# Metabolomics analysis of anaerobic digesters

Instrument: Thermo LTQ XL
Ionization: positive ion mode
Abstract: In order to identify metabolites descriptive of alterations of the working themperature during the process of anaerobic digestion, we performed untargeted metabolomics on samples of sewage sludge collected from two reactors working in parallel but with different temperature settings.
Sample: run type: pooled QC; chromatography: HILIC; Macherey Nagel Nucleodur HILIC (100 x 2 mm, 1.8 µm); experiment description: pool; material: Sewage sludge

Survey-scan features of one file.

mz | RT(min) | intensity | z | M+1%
277.052 | 10.33 | 3.0e4 | - | -
286.099 | 10.33 | 2.0e4 | - | -
176.139 | 10.34 | 2.4e5 | 1 | 6
281.189 | 10.34 | 5.8e4 | - | -
192.141 | 10.34 | 5.7e4 | - | -
268.097 | 10.34 | 3.8e4 | - | -
246.206 | 10.34 | 3.2e4 | - | -
330.151 | 10.34 | 2.3e4 | - | -
378.979 | 10.34 | 2.2e4 | - | -
199.039 | 10.34 | 1.9e4 | - | -
268.081 | 10.34 | 1.8e4 | - | -
401.177 | 10.34 | 1.7e4 | - | -
146.094 | 10.34 | 1.6e4 | - | -
523.302 | 10.34 | 1.6e4 | - | -
268.085 | 10.34 | 1.1e4 | - | -
104.107 | 10.34 | 1.0e4 | - | -
455.347 | 10.34 | 8.1e3 | - | -
116.070 | 10.36 | 7.5e4 | - | -
158.996 | 10.36 | 4.2e4 | - | -
194.117 | 10.36 | 1.7e4 | - | -
479.276 | 10.36 | 1.7e4 | - | -
256.973 | 10.36 | 1.4e4 | - | -
204.141 | 10.36 | 1.3e4 | - | -
306.263 | 10.36 | 1.1e4 | - | -
151.096 | 10.36 | 9.8e3 | - | -
567.362 | 10.36 | 9.5e3 | - | -
158.986 | 10.36 | 8.3e3 | - | -
286.254 | 10.36 | 8.0e3 | - | -
123.091 | 10.37 | 1.6e5 | 1 | 5
140.001 | 10.37 | 8.6e4 | - | -
164.114 | 10.37 | 8.0e4 | 1 | 19
181.028 | 10.37 | 6.6e4 | - | -
120.965 | 10.37 | 4.0e4 | - | -
609.175 | 10.37 | 3.1e4 | - | -
212.087 | 10.37 | 2.0e4 | - | -
136.940 | 10.39 | 6.8e4 | - | -
570.163 | 10.39 | 4.6e4 | - | -
170.128 | 10.39 | 3.4e4 | - | -
218.033 | 10.39 | 2.3e4 | - | -
196.952 | 10.39 | 2.3e4 | - | -
260.044 | 10.39 | 9.9e3 | - | -
363.005 | 10.40 | 4.7e4 | - | -
158.012 | 10.40 | 1.4e4 | - | -
138.938 | 10.40 | 1.1e4 | - | -
450.649 | 10.42 | 2.7e4 | - | -
222.005 | 10.42 | 2.6e4 | - | -
348.035 | 10.42 | 1.6e4 | - | -
582.037 | 10.42 | 1.6e4 | - | -
384.987 | 10.42 | 1.5e4 | - | -
278.955 | 10.42 | 1.4e4 | - | -
593.201 | 10.43 | 1.3e5 | - | -
180.978 | 10.43 | 8.2e4 | - | -
326.065 | 10.43 | 3.7e4 | - | -
269.101 | 10.43 | 1.2e4 | - | -
140.068 | 10.45 | 2.7e5 | - | -
277.062 | 10.45 | 1.4e5 | - | -
507.328 | 10.45 | 2.7e4 | - | -
419.276 | 10.45 | 2.5e4 | - | -
595.197 | 10.45 | 1.5e4 | - | -
241.102 | 10.46 | 1.8e5 | - | -
299.044 | 10.46 | 7.7e4 | - | -
156.042 | 10.46 | 2.3e4 | - | -
239.213 | 10.46 | 1.5e4 | - | -
347.032 | 10.47 | 1.6e5 | - | -
499.186 | 10.47 | 5.0e4 | - | -
240.104 | 10.47 | 3.1e4 | - | -
381.047 | 10.47 | 2.9e4 | - | -
106.971 | 10.47 | 2.4e4 | - | -
239.118 | 10.47 | 2.2e4 | - | -
375.251 | 10.47 | 2.2e4 | - | -
64.022 | 10.47 | 2.0e4 | - | -
563.149 | 10.47 | 1.7e4 | - | -
369.014 | 10.49 | 5.9e4 | - | -
451.017 | 10.49 | 3.1e4 | - | -
391.103 | 10.49 | 1.7e4 | - | -
413.085 | 10.49 | 1.6e4 | - | -
146.093 | 10.50 | 2.2e4 | - | -
180.987 | 10.50 | 1.4e4 | - | -
268.990 | 10.52 | 8.6e4 | - | -
82.026 | 10.52 | 8.1e4 | - | -
186.999 | 10.53 | 2.1e5 | - | -
186.990 | 10.53 | 1.2e5 | - | -
521.169 | 10.53 | 3.8e4 | - | -
477.205 | 10.53 | 3.4e4 | - | -
286.970 | 10.53 | 1.7e4 | - | -
625.155 | 10.55 | 3.1e4 | - | -
254.983 | 10.55 | 2.0e4 | - | -
374.963 | 10.55 | 1.9e4 | - | -
392.095 | 10.55 | 1.8e4 | - | -
551.355 | 10.55 | 1.4e4 | - | -
447.076 | 10.56 | 2.8e5 | 1 | 13
611.082 | 10.56 | 8.6e4 | 1 | 20
271.002 | 10.56 | 7.5e4 | - | -
693.087 | 10.56 | 3.8e4 | - | -
543.150 | 10.56 | 3.6e4 | - | -
576.086 | 10.56 | 2.6e4 | - | -
186.976 | 10.56 | 2.1e4 | - | -
194.661 | 10.56 | 1.6e4 | - | -
238.999 | 10.56 | 1.3e4 | - | -
529.078 | 10.58 | 1.5e5 | 1 | 18
269.004 | 10.58 | 7.8e4 | - | -
80.948 | 10.58 | 7.5e4 | - | -
64.030 | 10.58 | 3.6e4 | - | -
326.957 | 10.58 | 2.6e4 | - | -
341.028 | 10.58 | 2.3e4 | - | -
261.101 | 10.58 | 1.9e4 | - | -
173.787 | 10.58 | 1.7e4 | - | -
105.039 | 10.59 | 1.9e4 | - | -
104.988 | 10.61 | 1.5e5 | - | -
186.959 | 10.61 | 4.6e4 | - | -
82.026 | 10.62 | 1.1e5 | - | -
186.987 | 10.62 | 7.1e4 | - | -
268.984 | 10.62 | 4.4e4 | - | -
187.032 | 10.62 | 3.9e4 | - | -
61.310 | 10.62 | 2.3e4 | - | -
134.018 | 10.62 | 2.2e4 | - | -
65.013 | 10.63 | 2.9e4 | - | -
268.935 | 10.63 | 2.5e4 | - | -
269.062 | 10.63 | 2.4e4 | - | -
93.808 | 10.65 | 1.9e4 | - | -
350.993 | 10.66 | 2.7e4 | - | -
598.014 | 10.68 | 3.9e4 | 1 | 33
426.988 | 10.68 | 3.9e4 | - | -
435.009 | 10.68 | 2.4e4 | - | -
66.149 | 10.68 | 1.9e4 | - | -
679.015 | 10.69 | 1.1e5 | - | -
761.018 | 10.69 | 6.0e4 | - | -
104.743 | 10.69 | 1.8e4 | - | -
123.091 | 10.69 | 1.6e4 | - | -
51.115 | 10.69 | 1.1e4 | - | -
408.960 | 10.71 | 3.5e4 | - | -
186.981 | 10.71 | 3.1e4 | - | -
164.029 | 10.72 | 2.0e4 | - | -
283.047 | 10.72 | 1.5e4 | - | -
268.992 | 10.74 | 9.0e4 | - | -
186.959 | 10.74 | 4.0e4 | - | -
186.976 | 10.74 | 3.4e4 | - | -
187.011 | 10.74 | 2.4e4 | - | -
597.010 | 10.75 | 2.8e5 | - | -
186.992 | 10.75 | 1.8e5 | - | -
269.006 | 10.75 | 7.7e4 | - | -
104.984 | 10.75 | 4.2e4 | - | -
156.042 | 10.75 | 3.9e4 | - | -
186.978 | 10.75 | 3.2e4 | - | -
680.018 | 10.75 | 3.0e4 | - | -
269.126 | 10.75 | 2.6e4 | - | -
283.051 | 10.75 | 1.3e4 | - | -
104.995 | 10.76 | 2.8e5 | - | -
106.996 | 10.76 | 6.7e4 | - | -
269.010 | 10.76 | 4.6e4 | - | -
268.988 | 10.76 | 3.9e4 | - | -
543.981 | 10.76 | 2.3e4 | - | -
268.870 | 10.76 | 2.3e4 | - | -
186.991 | 10.78 | 1.8e5 | - | -
434.008 | 10.78 | 1.2e5 | - | -
269.005 | 10.78 | 1.1e5 | - | -
188.999 | 10.78 | 7.1e4 | - | -
448.978 | 10.78 | 5.2e4 | - | -
244.954 | 10.79 | 1.2e5 | - | -
292.959 | 10.79 | 6.0e4 | - | -
187.069 | 10.79 | 4.0e4 | - | -
325.073 | 10.79 | 3.8e4 | - | -
186.977 | 10.79 | 3.2e4 | - | -
105.018 | 10.79 | 2.3e4 | - | -
104.967 | 10.79 | 1.6e4 | - | -
187.008 | 10.81 | 2.9e4 | - | -
371.080 | 10.81 | 1.7e4 | - | -
62.981 | 10.82 | 4.0e4 | - | -
448.980 | 10.82 | 2.8e4 | - | -
428.055 | 10.82 | 1.5e4 | - | -
353.005 | 10.84 | 4.4e4 | - | -
64.001 | 10.85 | 3.7e4 | - | -
61.083 | 10.85 | 1.1e4 | - | -
64.030 | 10.87 | 3.1e4 | - | -
375.251 | 10.87 | 1.9e4 | - | -
246.951 | 10.88 | 4.6e4 | - | -
186.970 | 10.88 | 2.1e4 | - | -
254.983 | 10.88 | 2.0e4 | - | -
104.743 | 10.88 | 1.2e4 | - | -
410.930 | 10.90 | 5.9e4 | - | -
492.932 | 10.90 | 5.8e4 | - | -
576.087 | 10.90 | 4.1e4 | - | -
490.963 | 10.90 | 2.3e4 | - | -
585.975 | 10.90 | 2.3e4 | - | -
123.091 | 10.90 | 1.8e4 | - | -
203.972 | 10.90 | 1.6e4 | - | -
105.117 | 10.90 | 1.6e4 | - | -
105.039 | 10.90 | 1.5e4 | - | -
105.242 | 10.90 | 1.3e4 | - | -
142.938 | 10.91 | 3.0e5 | - | -
328.927 | 10.91 | 1.2e5 | - | -
187.007 | 10.91 | 3.4e4 | - | -
330.059 | 10.91 | 1.7e4 | - | -
222.879 | 10.91 | 1.7e4 | - | -
414.077 | 10.91 | 1.7e4 | - | -
246.924 | 10.92 | 1.6e5 | - | -
106.996 | 10.92 | 5.3e4 | - | -
186.974 | 10.92 | 3.0e4 | - | -
268.983 | 10.92 | 2.8e4 | - | -
350.994 | 10.92 | 2.7e4 | - | -
